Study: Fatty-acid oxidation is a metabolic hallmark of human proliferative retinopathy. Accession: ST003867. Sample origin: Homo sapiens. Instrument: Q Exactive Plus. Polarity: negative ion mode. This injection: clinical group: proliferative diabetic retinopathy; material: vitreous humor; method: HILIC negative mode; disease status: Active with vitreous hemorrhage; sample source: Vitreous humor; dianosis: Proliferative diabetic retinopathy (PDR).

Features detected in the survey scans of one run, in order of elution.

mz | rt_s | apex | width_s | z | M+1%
107.035 | 110 | 1.4e6 | 2 | - | -
223.020 | 110 | 3.1e5 | 16 | - | -
113.020 | 110 | 2.2e5 | 2 | - | -
264.072 | 110 | 1.5e5 | 1 | - | -
76.970 | 111 | 4.7e5 | 5 | - | -
714.365 | 111 | 1.3e5 | 11 | - | -
242.052 | 111 | 1.1e6 | 21 | - | -
435.297 | 111 | 2.4e5 | 5 | - | -
164.058 | 111 | 2.7e5 | 5 | - | -
202.120 | 111 | 2.1e5 | 7 | - | -
217.037 | 112 | 1.6e5 | 7 | - | -
157.123 | 112 | 2.8e5 | 17 | - | -
249.976 | 112 | 2.7e5 | 2 | - | -
309.171 | 112 | 2.2e5 | 11 | - | -
116.072 | 112 | 1.6e5 | 3 | - | -
341.109 | 113 | 1.6e5 | 1 | - | -
283.041 | 113 | 1.4e5 | 4 | - | -
81.035 | 113 | 3.9e5 | 5 | - | -
113.028 | 113 | 2.9e5 | 4 | - | -
143.021 | 113 | 1.8e5 | 2 | - | -
595.139 | 113 | 1.5e5 | 2 | - | -
179.048 | 113 | 1.1e6 | 5 | - | -
143.029 | 114 | 1.9e5 | 3 | - | -
71.050 | 114 | 1.8e5 | 2 | - | -
183.076 | 114 | 1.9e5 | 2 | - | -
179.048 | 114 | 1.2e6 | 3 | - | -
113.020 | 114 | 3.4e5 | 1 | - | -
71.012 | 114 | 2.4e5 | 2 | - | -
564.345 | 114 | 2.1e5 | 1 | - | -
441.123 | 114 | 2.1e5 | 2 | - | -
101.022 | 115 | 3.2e5 | 2 | - | -
178.979 | 115 | 1.7e5 | 4 | - | -
119.038 | 115 | 6.1e5 | 2 | - | -
385.061 | 115 | 3.5e5 | 3 | - | -
280.979 | 115 | 2.0e5 | 4 | - | -
325.184 | 116 | 1.9e5 | 1 | - | -
321.081 | 116 | 5.4e5 | 18 | - | -
228.160 | 116 | 2.3e5 | 6 | - | -
564.133 | 117 | 3.6e5 | 8 | - | -
243.048 | 117 | 2.1e5 | 3 | - | -
